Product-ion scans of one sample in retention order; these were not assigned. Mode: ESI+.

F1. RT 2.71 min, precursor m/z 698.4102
129.0767 ... 33; 155.0590 ... 47; 171.0550 ... 41; 183.1298 ... 47; 211.1266 ... 58; 217.1014 ... 60; 226.1020 ... 41; 312.1805 ... 100; 318.1560 ... 40; 528.2997 ... 44

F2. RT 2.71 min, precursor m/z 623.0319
331.9437 ... 12; 393.9634 ... 22; 413.9696 ... 13; 415.9662 ... 13; 455.9825 ... 19; 475.9905 ... 21; 477.9855 ... 37; 540.0036 ... 100; 558.0152 ... 32; 623.0317 ... 98

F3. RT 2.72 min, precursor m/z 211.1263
70.0316 ... 85; 72.0116 ... 21; 86.0653 ... 12; 98.0306 ... 53; 114.0641 ... 56; 138.1031 ... 96; 154.0511 ... 69; 183.1289 ... 43; 194.0994 ... 14; 211.1270 ... 100

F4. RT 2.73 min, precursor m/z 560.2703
70.0318 ... 9; 120.0540 ... 18; 141.0782 ... 28; 169.0759 ... 38; 217.1155 ... 9; 245.0983 ... 100; 246.1023 ... 11; 316.1553 ... 8; 392.1737 ... 7; 560.2681 ... 7

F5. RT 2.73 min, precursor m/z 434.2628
70.0318 ... 17; 129.0766 ... 40; 130.0245 ... 13; 147.0526 ... 42; 169.0760 ... 12; 216.1169 ... 17; 244.1137 ... 100; 245.1154 ... 16; 247.0954 ... 26; 302.1378 ... 14

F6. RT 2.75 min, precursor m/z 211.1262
70.0314 ... 85; 72.0112 ... 20; 86.0653 ... 17; 98.0307 ... 65; 114.0638 ... 52; 138.1033 ... 100; 154.0509 ... 71; 155.1319 ... 14; 183.1292 ... 40; 211.1261 ... 96

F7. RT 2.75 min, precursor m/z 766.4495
129.0766 ... 48; 169.1123 ... 24; 197.1095 ... 23; 268.1525 ... 17; 399.2531 ... 35; 465.2430 ... 12; 564.3119 ... 21; 635.3497 ... 15; 764.4329 ... 28; 766.4474 ... 100

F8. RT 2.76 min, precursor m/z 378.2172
70.0313 ... 24; 120.0542 ... 100; 127.0607 ... 19; 129.0765 ... 27; 147.0889 ... 27; 155.0588 ... 69; 183.1289 ... 42; 244.1503 ... 86; 304.6808 ... 20; 337.2143 ... 46

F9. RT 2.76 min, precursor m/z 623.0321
331.9439 ... 11; 393.9637 ... 21; 413.9702 ... 14; 415.9665 ... 12; 455.9825 ... 17; 475.9900 ... 20; 477.9855 ... 37; 540.0043 ... 100; 558.0155 ... 31; 623.0319 ... 97

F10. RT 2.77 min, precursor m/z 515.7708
70.0312 ... 56; 86.0652 ... 100; 110.0432 ... 52; 120.0547 ... 51; 129.0771 ... 82; 133.0358 ... 85; 136.0508 ... 55; 155.0587 ... 56; 171.0552 ... 68; 244.1142 ... 57

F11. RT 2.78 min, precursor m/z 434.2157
70.0318 ... 24; 84.0496 ... 16; 110.0435 ... 57; 120.0541 ... 16; 129.0770 ... 62; 176.0977 ... 14; 251.1362 ... 13; 263.1250 ... 100; 264.1284 ... 16; 434.2153 ... 13

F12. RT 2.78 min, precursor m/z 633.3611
130.0241 ... 13; 136.0508 ... 20; 147.0529 ... 61; 183.1291 ... 100; 184.1320 ... 13; 211.1263 ... 57; 249.1455 ... 21; 260.1467 ... 31; 357.2044 ... 94; 358.2067 ... 21

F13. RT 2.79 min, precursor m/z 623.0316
331.9439 ... 13; 393.9626 ... 24; 413.9709 ... 15; 415.9661 ... 14; 455.9831 ... 19; 475.9894 ... 24; 477.9858 ... 39; 540.0041 ... 100; 558.0148 ... 33; 623.0317 ... 100

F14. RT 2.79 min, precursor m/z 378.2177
70.0318 ... 26; 120.0543 ... 100; 127.0612 ... 22; 129.0767 ... 28; 147.0892 ... 18; 155.0588 ... 69; 183.1294 ... 40; 244.1501 ... 85; 337.2130 ... 39; 365.2097 ... 18

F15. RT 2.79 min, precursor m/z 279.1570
70.0320 ... 5; 86.0653 ... 8; 98.9454 ... 11; 103.0260 ... 16; 110.0429 ... 7; 120.0544 ... 100; 121.0573 ... 10; 129.0756 ... 4; 149.0007 ... 10; 191.0652 ... 7

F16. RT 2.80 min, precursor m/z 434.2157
70.0316 ... 26; 84.0494 ... 14; 110.0436 ... 58; 120.0542 ... 18; 129.0769 ... 60; 166.0392 ... 13; 251.1357 ... 16; 263.1251 ... 100; 264.1281 ... 18; 434.2156 ... 15

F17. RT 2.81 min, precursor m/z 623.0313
331.9430 ... 10; 393.9634 ... 22; 413.9702 ... 13; 415.9659 ... 14; 455.9827 ... 18; 475.9899 ... 19; 477.9855 ... 35; 540.0034 ... 100; 558.0155 ... 30; 623.0320 ... 97

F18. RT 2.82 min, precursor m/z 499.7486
86.0649 ... 13; 129.0768 ... 46; 133.0358 ... 100; 153.0803 ... 11; 157.0748 ... 11; 201.0868 ... 25; 229.0846 ... 32; 240.1191 ... 25; 351.1577 ... 13; 369.1689 ... 24

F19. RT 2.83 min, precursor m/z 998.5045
229.0846 ... 8; 342.1760 ... 8; 597.2692 ... 12; 630.3277 ... 17; 710.3563 ... 22; 711.3590 ... 8; 866.4479 ... 12; 867.4530 ... 7; 981.4800 ... 7; 998.5040 ... 100

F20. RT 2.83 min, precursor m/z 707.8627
143.0942 ... 39; 147.0527 ... 34; 233.1125 ... 100; 261.1100 ... 45; 357.2041 ... 26; 492.7460 ... 30; 493.2427 ... 18; 622.8080 ... 81; 623.3086 ... 53; 623.8095 ... 22

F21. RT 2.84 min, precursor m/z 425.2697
70.0319 ... 30; 86.0656 ... 13; 116.0436 ... 24; 169.1122 ... 95; 183.1293 ... 86; 197.1098 ... 53; 211.1263 ... 100; 212.1292 ... 12; 215.1217 ... 18; 310.2010 ... 17

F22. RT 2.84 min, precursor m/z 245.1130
70.0314 ... 14; 98.0311 ... 7; 103.0254 ... 8; 120.0541 ... 54; 153.0429 ... 14; 154.0509 ... 100; 155.0546 ... 6; 172.0908 ... 20; 217.1160 ... 8; 245.1135 ... 7

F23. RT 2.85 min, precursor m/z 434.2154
70.0319 ... 63; 86.0655 ... 51; 110.0437 ... 81; 120.0541 ... 90; 129.0766 ... 100; 141.0793 ... 56; 169.0760 ... 57; 173.1083 ... 100; 233.1356 ... 40; 263.1252 ... 86

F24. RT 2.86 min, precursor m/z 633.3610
183.1294 ... 93; 211.1264 ... 100; 242.1343 ... 23; 292.1170 ... 73; 293.1020 ... 65; 310.1286 ... 54; 339.1929 ... 56; 452.2818 ... 23; 520.2737 ... 46; 633.3605 ... 79

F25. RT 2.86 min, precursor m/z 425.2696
70.0316 ... 44; 86.0656 ... 19; 116.0432 ... 31; 120.0542 ... 20; 155.0590 ... 18; 169.1121 ... 100; 183.1293 ... 96; 197.1092 ... 51; 211.1261 ... 99; 215.1220 ... 17

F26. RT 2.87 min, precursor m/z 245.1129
70.0315 ... 21; 98.0305 ... 11; 103.0259 ... 13; 120.0544 ... 57; 125.0445 ... 7; 137.0463 ... 5; 153.0436 ... 15; 154.0511 ... 100; 172.0922 ... 16; 217.1183 ... 5

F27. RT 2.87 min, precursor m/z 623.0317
331.9440 ... 11; 393.9636 ... 22; 413.9702 ... 13; 415.9653 ... 13; 455.9829 ... 19; 475.9890 ... 21; 477.9857 ... 37; 540.0041 ... 98; 558.0157 ... 31; 623.0317 ... 100

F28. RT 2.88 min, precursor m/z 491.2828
70.0317 ... 14; 116.0436 ... 3; 129.0770 ... 3; 136.0511 ... 44; 137.0545 ... 4; 183.1294 ... 3; 229.1383 ... 100; 230.1415 ... 15; 235.1282 ... 15; 244.1140 ... 3

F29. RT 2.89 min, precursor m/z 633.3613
86.0651 ... 30; 183.1292 ... 98; 211.1261 ... 100; 242.1348 ... 24; 292.1173 ... 76; 293.1021 ... 65; 310.1289 ... 52; 339.1929 ... 53; 520.2741 ... 43; 633.3598 ... 68

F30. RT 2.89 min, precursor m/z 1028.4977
189.0675 ... 24; 212.0862 ... 35; 414.1922 ... 28; 422.2332 ... 34; 502.2461 ... 100; 503.2513 ... 25; 713.3482 ... 93; 714.3499 ... 35; 737.3849 ... 22; 1028.4965 ... 75

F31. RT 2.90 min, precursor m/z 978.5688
244.1141 ... 41; 426.2291 ... 9; 440.2448 ... 24; 441.2486 ... 6; 511.3211 ... 5; 539.3160 ... 16; 707.4471 ... 6; 735.4428 ... 30; 736.4445 ... 13; 978.5681 ... 100

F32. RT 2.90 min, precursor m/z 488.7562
70.0316 ... 7; 116.0434 ... 3; 136.0511 ... 20; 183.1289 ... 2; 227.0857 ... 3; 229.1383 ... 100; 230.1416 ... 8; 235.1281 ... 15; 244.1135 ... 4; 245.1133 ... 8

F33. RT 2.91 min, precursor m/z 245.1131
70.0317 ... 15; 98.0307 ... 27; 103.0258 ... 10; 120.0542 ... 100; 121.0577 ... 7; 153.0427 ... 15; 154.0509 ... 100; 172.0910 ... 18; 217.1158 ... 7; 245.1129 ... 10

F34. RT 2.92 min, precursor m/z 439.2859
70.0316 ... 17; 86.0656 ... 8; 98.0310 ... 7; 126.0292 ... 9; 183.1290 ... 22; 211.1263 ... 15; 229.1385 ... 100; 230.1416 ... 13; 326.1971 ... 66; 327.2001 ... 13

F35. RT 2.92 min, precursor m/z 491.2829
70.0315 ... 26; 116.0432 ... 19; 120.0543 ... 29; 129.0768 ... 18; 136.0509 ... 44; 229.1384 ... 81; 230.1411 ... 13; 235.1281 ... 13; 245.1130 ... 100; 246.1163 ... 17

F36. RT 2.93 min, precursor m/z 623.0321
331.9433 ... 11; 393.9636 ... 23; 413.9711 ... 15; 415.9666 ... 13; 455.9823 ... 20; 475.9893 ... 22; 477.9851 ... 38; 540.0037 ... 98; 558.0161 ... 32; 623.0319 ... 100

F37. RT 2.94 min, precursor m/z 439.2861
70.0315 ... 23; 86.0652 ... 10; 98.0308 ... 9; 126.0291 ... 9; 183.1290 ... 22; 211.1262 ... 15; 229.1383 ... 100; 230.1417 ... 13; 326.1968 ... 65; 327.1997 ... 13

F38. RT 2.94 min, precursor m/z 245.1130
70.0315 ... 16; 98.0306 ... 23; 103.0254 ... 12; 120.0543 ... 96; 153.0426 ... 14; 154.0508 ... 100; 155.0538 ... 5; 172.0912 ... 17; 217.1163 ... 6; 245.1126 ... 9

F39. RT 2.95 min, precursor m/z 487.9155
70.0316 ... 24; 84.0495 ... 28; 116.0436 ... 100; 129.0767 ... 45; 136.0510 ... 21; 169.1125 ... 36; 226.1386 ... 39; 227.0861 ... 46; 245.1129 ... 23; 389.1787 ... 21

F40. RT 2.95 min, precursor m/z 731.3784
116.0435 ... 43; 129.0765 ... 43; 169.1129 ... 26; 226.1389 ... 31; 227.0863 ... 67; 240.1185 ... 25; 389.1782 ... 38; 673.8428 ... 27; 674.3475 ... 26; 731.3774 ... 100

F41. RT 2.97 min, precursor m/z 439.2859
70.0317 ... 24; 86.0654 ... 13; 98.0306 ... 9; 126.0290 ... 9; 183.1291 ... 39; 211.1263 ... 23; 229.1384 ... 100; 230.1411 ... 14; 326.1970 ... 59; 327.1995 ... 12

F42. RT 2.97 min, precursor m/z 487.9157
70.0317 ... 26; 84.0493 ... 25; 116.0434 ... 100; 120.0543 ... 20; 129.0768 ... 45; 136.0508 ... 26; 169.1120 ... 36; 226.1384 ... 35; 227.0862 ... 39; 389.1775 ... 19

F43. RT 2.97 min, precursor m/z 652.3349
70.0318 ... 9; 136.0511 ... 22; 183.1292 ... 23; 211.1263 ... 35; 233.1124 ... 14; 279.1211 ... 100; 280.1245 ... 19; 374.1982 ... 13; 442.1918 ... 11; 652.3340 ... 18

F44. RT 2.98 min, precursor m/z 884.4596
229.0843 ... 17; 342.1742 ... 12; 369.1697 ... 8; 516.2817 ... 30; 517.2834 ... 9; 521.2698 ... 9; 597.2678 ... 20; 710.3548 ... 35; 711.3582 ... 14; 884.4589 ... 100

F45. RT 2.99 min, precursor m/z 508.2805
136.0511 ... 87; 155.0589 ... 42; 183.1292 ... 36; 217.1165 ... 80; 233.1125 ... 37; 244.1504 ... 100; 245.1132 ... 32; 261.1092 ... 35; 337.2138 ... 81; 365.2103 ... 54

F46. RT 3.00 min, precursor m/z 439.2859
70.0317 ... 22; 86.0653 ... 16; 116.0437 ... 10; 183.1290 ... 100; 184.1323 ... 10; 211.1264 ... 81; 212.1297 ... 11; 229.1381 ... 69; 230.1416 ... 10; 326.1973 ... 45

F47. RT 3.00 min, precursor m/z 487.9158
70.0316 ... 25; 84.0498 ... 28; 116.0437 ... 100; 120.0542 ... 28; 129.0767 ... 50; 136.0512 ... 29; 169.1123 ... 36; 217.1161 ... 20; 226.1380 ... 40; 227.0861 ... 41

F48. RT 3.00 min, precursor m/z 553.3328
70.0320 ... 10; 86.0658 ... 5; 129.0765 ... 8; 183.0917 ... 5; 200.1213 ... 25; 228.1185 ... 6; 229.1384 ... 86; 230.1413 ... 11; 326.1967 ... 100; 327.2000 ... 20

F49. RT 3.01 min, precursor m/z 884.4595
70.0317 ... 25; 127.0607 ... 33; 155.0592 ... 43; 171.0553 ... 47; 189.0675 ... 34; 226.1009 ... 23; 244.1144 ... 35; 516.2788 ... 31; 710.3575 ... 30; 884.4587 ... 100

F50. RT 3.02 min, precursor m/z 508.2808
136.0510 ... 97; 155.0589 ... 45; 183.1294 ... 41; 217.1164 ... 75; 229.1384 ... 47; 233.1123 ... 38; 244.1504 ... 100; 261.1093 ... 34; 337.2140 ... 84; 365.2100 ... 52

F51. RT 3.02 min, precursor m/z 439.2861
70.0317 ... 16; 86.0654 ... 11; 116.0435 ... 17; 183.1292 ... 100; 184.1322 ... 13; 211.1263 ... 81; 212.1295 ... 11; 229.1385 ... 29; 324.2173 ... 10; 326.1973 ... 13

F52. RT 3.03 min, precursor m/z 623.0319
331.9441 ... 13; 393.9638 ... 22; 413.9707 ... 14; 415.9666 ... 13; 455.9826 ... 20; 475.9893 ... 21; 477.9858 ... 40; 540.0041 ... 99; 558.0151 ... 31; 623.0316 ... 100

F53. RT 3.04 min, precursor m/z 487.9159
70.0316 ... 47; 84.0494 ... 32; 116.0436 ... 100; 120.0544 ... 42; 129.0766 ... 78; 136.0509 ... 32; 169.1121 ... 36; 226.1385 ... 40; 227.0865 ... 43; 245.1125 ... 31

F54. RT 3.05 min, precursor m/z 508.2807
70.0316 ... 20; 136.0510 ... 57; 155.0586 ... 19; 183.1293 ... 20; 217.1162 ... 31; 229.1382 ... 100; 230.1417 ... 18; 244.1505 ... 38; 337.2137 ... 29; 365.2098 ... 20

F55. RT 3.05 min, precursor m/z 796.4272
183.1293 ... 43; 211.1266 ... 31; 249.1448 ... 15; 292.1176 ... 42; 293.1022 ... 40; 310.1289 ... 51; 339.1931 ... 60; 340.1953 ... 15; 520.2736 ... 100; 521.2764 ... 35

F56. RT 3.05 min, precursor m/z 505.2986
70.0315 ... 29; 120.0543 ... 19; 136.0512 ... 67; 155.0590 ... 28; 183.1289 ... 29; 217.1166 ... 23; 229.1381 ... 100; 244.1504 ... 27; 249.1441 ... 15; 337.2143 ... 24

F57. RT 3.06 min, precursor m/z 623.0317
331.9435 ... 12; 393.9641 ... 23; 413.9712 ... 14; 415.9661 ... 15; 455.9826 ... 20; 475.9904 ... 23; 477.9852 ... 38; 540.0039 ... 100; 558.0149 ... 33; 623.0314 ... 100

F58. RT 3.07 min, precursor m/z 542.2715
70.0316 ... 24; 120.0539 ... 13; 129.0770 ... 19; 136.0511 ... 17; 169.1120 ... 34; 197.1094 ... 16; 226.1386 ... 17; 263.1250 ... 100; 264.1281 ... 19; 326.1612 ... 13

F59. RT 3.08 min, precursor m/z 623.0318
331.9443 ... 12; 393.9638 ... 21; 413.9711 ... 14; 415.9668 ... 13; 455.9828 ... 18; 475.9896 ... 20; 477.9853 ... 38; 540.0042 ... 100; 558.0153 ... 31; 623.0314 ... 93

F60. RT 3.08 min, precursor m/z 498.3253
70.0318 ... 10; 86.0654 ... 8; 127.0609 ... 50; 136.0513 ... 7; 155.0589 ... 100; 156.0611 ... 12; 183.1292 ... 10; 240.1548 ... 21; 268.1519 ... 29; 339.2285 ... 8

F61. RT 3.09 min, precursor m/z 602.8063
70.0315 ... 30; 116.0434 ... 95; 120.0543 ... 35; 136.0511 ... 67; 159.0903 ... 31; 217.1169 ... 50; 226.1383 ... 55; 227.0862 ... 100; 245.1126 ... 36; 376.1607 ... 37

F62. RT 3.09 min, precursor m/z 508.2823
70.0312 ... 39; 120.0540 ... 41; 127.0610 ... 56; 129.0766 ... 39; 136.0508 ... 61; 155.0588 ... 100; 183.1287 ... 53; 217.1173 ... 54; 229.1381 ... 43; 326.1958 ... 38

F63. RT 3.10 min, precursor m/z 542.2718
70.0316 ... 27; 120.0542 ... 15; 129.0769 ... 21; 136.0508 ... 18; 169.1124 ... 37; 197.1093 ... 17; 217.1167 ... 13; 226.1383 ... 19; 263.1249 ... 100; 264.1284 ... 18

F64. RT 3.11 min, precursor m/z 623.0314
331.9435 ... 11; 393.9633 ... 20; 413.9706 ... 15; 415.9659 ... 13; 455.9824 ... 18; 475.9888 ... 22; 477.9850 ... 38; 540.0035 ... 94; 558.0146 ... 30; 623.0314 ... 100

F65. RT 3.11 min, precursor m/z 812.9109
211.1261 ... 22; 263.1248 ... 47; 294.1691 ... 18; 312.1805 ... 76; 330.1922 ... 88; 431.2437 ... 38; 482.2926 ... 63; 641.3865 ... 100; 642.3879 ... 28; 812.9088 ... 34

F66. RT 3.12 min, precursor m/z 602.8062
70.0315 ... 14; 86.0655 ... 15; 136.0511 ... 27; 183.1293 ... 40; 211.1259 ... 51; 227.0865 ... 15; 242.1341 ... 14; 279.1207 ... 100; 280.1234 ... 22; 342.1752 ... 15

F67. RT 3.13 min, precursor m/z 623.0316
331.9438 ... 14; 393.9636 ... 25; 413.9708 ... 14; 415.9664 ... 14; 455.9828 ... 20; 475.9893 ... 23; 477.9854 ... 40; 540.0038 ... 100; 558.0143 ... 34; 623.0317 ... 94

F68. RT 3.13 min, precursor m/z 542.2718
70.0315 ... 25; 120.0540 ... 20; 129.0770 ... 23; 136.0509 ... 23; 169.1125 ... 36; 197.1092 ... 18; 226.1388 ... 21; 263.1251 ... 100; 264.1282 ... 15; 326.1615 ... 14

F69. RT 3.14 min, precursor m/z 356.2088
70.0320 ... 15; 84.0120 ... 20; 86.0651 ... 100; 110.0442 ... 11; 120.0529 ... 19; 129.0404 ... 28; 129.0765 ... 10; 132.0771 ... 18; 169.1142 ... 7; 197.1089 ... 48

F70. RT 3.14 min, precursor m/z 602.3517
70.0313 ... 21; 86.0657 ... 11; 136.0509 ... 18; 183.1292 ... 38; 211.1260 ... 51; 263.1254 ... 14; 279.1209 ... 100; 280.1252 ... 18; 324.2177 ... 11; 602.3522 ... 13

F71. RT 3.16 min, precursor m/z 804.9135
129.0767 ... 11; 166.0644 ... 11; 226.1390 ... 7; 240.1188 ... 8; 263.1249 ... 100; 264.1282 ... 17; 389.1783 ... 18; 633.3086 ... 7; 673.8452 ... 7; 804.9132 ... 72

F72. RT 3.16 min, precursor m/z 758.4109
171.0550 ... 9; 199.0893 ... 11; 217.1167 ... 22; 227.0864 ... 29; 245.1130 ... 14; 268.1521 ... 11; 344.1725 ... 100; 345.1756 ... 17; 588.3013 ... 29; 589.3065 ... 10

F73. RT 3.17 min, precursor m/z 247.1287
91.0236 ... 8; 103.0266 ... 12; 105.0418 ... 7; 113.0069 ... 18; 117.0426 ... 7; 120.0544 ... 100; 130.9764 ... 6; 154.0524 ... 8; 156.0649 ... 7; 174.1069 ... 67

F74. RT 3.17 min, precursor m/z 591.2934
70.0315 ... 19; 120.0542 ... 16; 129.0767 ... 16; 136.0517 ... 12; 169.1126 ... 21; 181.0768 ... 14; 197.1087 ... 14; 226.1385 ... 17; 263.1250 ... 100; 264.1277 ... 17

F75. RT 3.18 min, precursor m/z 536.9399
70.0317 ... 25; 84.0496 ... 16; 129.0768 ... 28; 136.0509 ... 14; 169.1122 ... 28; 217.1162 ... 14; 226.1385 ... 23; 263.1250 ... 100; 264.1287 ... 17; 389.1785 ... 16

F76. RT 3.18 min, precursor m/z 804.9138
129.0770 ... 11; 166.0648 ... 12; 226.1387 ... 8; 240.1191 ... 8; 263.1249 ... 100; 264.1282 ... 16; 389.1779 ... 17; 588.3019 ... 7; 633.3105 ... 8; 804.9130 ... 53

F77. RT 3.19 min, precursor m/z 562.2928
70.0316 ... 12; 120.0543 ... 18; 129.0770 ... 8; 166.0647 ... 11; 217.1160 ... 9; 226.1385 ... 15; 263.1251 ... 100; 264.1282 ... 18; 326.1603 ... 9; 536.2844 ... 16

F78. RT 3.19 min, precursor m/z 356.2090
84.0124 ... 27; 86.0654 ... 100; 87.0677 ... 5; 110.0430 ... 6; 113.0425 ... 6; 129.0408 ... 12; 132.0765 ... 30; 141.0415 ... 7; 197.1096 ... 66; 198.1114 ... 4

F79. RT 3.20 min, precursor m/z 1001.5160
230.0961 ... 14; 337.2140 ... 18; 365.2097 ... 21; 594.3233 ... 43; 595.3277 ... 16; 741.3937 ... 8; 744.4097 ... 7; 772.4032 ... 15; 773.4094 ... 7; 1001.5150 ... 100

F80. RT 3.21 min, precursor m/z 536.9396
70.0316 ... 26; 84.0495 ... 18; 129.0768 ... 27; 169.1122 ... 27; 211.1262 ... 19; 215.1210 ... 19; 226.1384 ... 25; 229.1383 ... 21; 263.1249 ... 100; 264.1281 ... 17

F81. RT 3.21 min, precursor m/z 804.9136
70.0313 ... 8; 129.0763 ... 12; 166.0654 ... 12; 226.1391 ... 8; 240.1185 ... 9; 263.1252 ... 100; 264.1280 ... 16; 389.1777 ... 17; 633.3103 ... 9; 804.9124 ... 57

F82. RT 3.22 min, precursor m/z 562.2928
70.0317 ... 19; 120.0543 ... 19; 129.0769 ... 12; 166.0644 ... 10; 169.1127 ... 17; 217.1162 ... 12; 226.1382 ... 19; 263.1250 ... 100; 264.1276 ... 19; 326.1608 ... 12

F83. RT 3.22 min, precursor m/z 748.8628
120.0541 ... 13; 166.0649 ... 11; 196.0411 ... 20; 217.1161 ... 13; 226.1382 ... 11; 263.1252 ... 100; 264.1282 ... 21; 277.0717 ... 21; 341.1710 ... 12; 714.3870 ... 11

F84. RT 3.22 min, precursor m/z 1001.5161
171.0547 ... 30; 189.0670 ... 27; 244.1140 ... 22; 263.1245 ... 21; 341.1702 ... 32; 365.2102 ... 34; 594.3249 ... 41; 595.3165 ... 27; 772.4052 ... 27; 1001.5157 ... 100

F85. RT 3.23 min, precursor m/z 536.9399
70.0317 ... 26; 84.0495 ... 18; 129.0765 ... 28; 136.0510 ... 17; 169.1122 ... 31; 215.1207 ... 15; 226.1384 ... 26; 263.1248 ... 100; 264.1284 ... 18; 389.1770 ... 16

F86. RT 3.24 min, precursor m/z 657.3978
169.1121 ... 3; 171.1283 ... 7; 195.0940 ... 3; 197.1095 ... 5; 199.1252 ... 13; 263.1252 ... 48; 264.1286 ... 8; 360.1830 ... 100; 361.1859 ... 25; 459.2542 ... 4

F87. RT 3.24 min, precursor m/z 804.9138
70.0319 ... 10; 120.0541 ... 11; 129.0767 ... 14; 166.0646 ... 10; 226.1372 ... 10; 263.1250 ... 100; 264.1275 ... 18; 351.1924 ... 8; 389.1780 ... 16; 804.9149 ... 51

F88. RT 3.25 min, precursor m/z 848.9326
120.0541 ... 5; 244.1136 ... 21; 245.1139 ... 4; 263.1241 ... 12; 341.1728 ... 100; 342.1745 ... 18; 474.2050 ... 7; 488.2479 ... 5; 684.3458 ... 15; 685.3517 ... 7

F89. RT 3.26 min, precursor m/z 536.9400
70.0315 ... 25; 84.0494 ... 17; 120.0544 ... 15; 129.0768 ... 25; 136.0507 ... 16; 169.1123 ... 27; 226.1385 ... 24; 263.1250 ... 100; 264.1285 ... 15; 389.1782 ... 15

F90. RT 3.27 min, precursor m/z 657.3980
169.1129 ... 4; 171.1281 ... 9; 195.0936 ... 4; 197.1097 ... 5; 199.1254 ... 15; 263.1252 ... 57; 264.1279 ... 10; 360.1831 ... 100; 361.1863 ... 25; 459.2550 ... 4

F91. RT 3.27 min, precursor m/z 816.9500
263.1258 ... 10; 266.1000 ... 23; 351.1942 ... 84; 352.1966 ... 17; 379.1905 ... 54; 380.1924 ... 13; 450.2660 ... 24; 478.2613 ... 54; 479.2675 ... 15; 816.9487 ... 100

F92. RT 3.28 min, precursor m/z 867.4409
230.0976 ... 41; 297.1063 ... 10; 298.1076 ... 11; 343.1881 ... 11; 426.1717 ... 100; 427.1740 ... 27; 497.2480 ... 15; 525.2427 ... 62; 526.2452 ... 21; 638.3305 ... 15

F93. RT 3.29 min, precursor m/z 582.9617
70.0316 ... 25; 110.0434 ... 21; 129.0769 ... 19; 136.0505 ... 13; 169.1124 ... 23; 197.1100 ... 14; 226.1388 ... 21; 263.1252 ... 100; 264.1280 ... 19; 326.1601 ... 13

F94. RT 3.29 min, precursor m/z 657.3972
116.0437 ... 12; 169.1120 ... 8; 197.1098 ... 8; 199.1258 ... 17; 217.1162 ... 10; 226.1397 ... 14; 227.0854 ... 13; 263.1251 ... 56; 360.1831 ... 100; 361.1869 ... 22

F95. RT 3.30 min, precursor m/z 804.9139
70.0324 ... 16; 120.0539 ... 21; 129.0769 ... 19; 136.0507 ... 14; 166.0650 ... 15; 171.0554 ... 16; 263.1253 ... 100; 264.1279 ... 17; 360.1826 ... 18; 804.9104 ... 36

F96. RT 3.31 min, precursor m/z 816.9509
86.0648 ... 37; 120.0537 ... 41; 230.0966 ... 47; 263.1264 ... 100; 351.1926 ... 44; 360.1835 ... 55; 361.1868 ... 70; 362.1884 ... 40; 478.2611 ... 34; 816.9547 ... 34

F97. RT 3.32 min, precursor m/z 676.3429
70.0316 ... 9; 104.0241 ... 8; 120.0540 ... 10; 166.0643 ... 11; 217.1165 ... 9; 226.1387 ... 15; 263.1250 ... 100; 264.1280 ... 17; 376.1614 ... 15; 676.3416 ... 9

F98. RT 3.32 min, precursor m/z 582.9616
70.0316 ... 20; 110.0435 ... 26; 129.0768 ... 17; 166.0652 ... 14; 169.1127 ... 21; 226.1394 ... 20; 263.1250 ... 100; 264.1280 ... 21; 266.1482 ... 14; 326.1606 ... 13

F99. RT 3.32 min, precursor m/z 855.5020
263.1251 ... 17; 296.1854 ... 7; 298.1647 ... 19; 360.1834 ... 100; 361.1860 ... 24; 397.2376 ... 35; 398.2414 ... 7; 496.3098 ... 35; 497.3127 ... 11; 855.5012 ... 15

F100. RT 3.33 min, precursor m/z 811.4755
155.0589 ... 9; 254.1356 ... 14; 263.1254 ... 25; 325.2134 ... 14; 351.1935 ... 6; 353.2097 ... 21; 360.1826 ... 100; 361.1870 ... 25; 424.2857 ... 14; 452.2809 ... 18

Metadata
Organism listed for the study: Skin microbe isolates
MS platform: impact HD
Preparation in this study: Cultures in TSB extracted by SPE Oasis HLB 96-well plate, eluted with 100% MeOH, resuspended in 80% MeOH with 1 uM amitriptyline. UPLC Kinetex C18 column, Bruker Maxis Impact Q-TOF, ESI positive mode.
Study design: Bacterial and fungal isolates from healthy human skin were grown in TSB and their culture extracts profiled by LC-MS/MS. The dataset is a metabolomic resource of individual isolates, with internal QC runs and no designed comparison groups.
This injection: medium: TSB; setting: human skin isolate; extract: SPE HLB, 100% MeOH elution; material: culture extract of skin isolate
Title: Human Skin Microbiome Isolates
Tags: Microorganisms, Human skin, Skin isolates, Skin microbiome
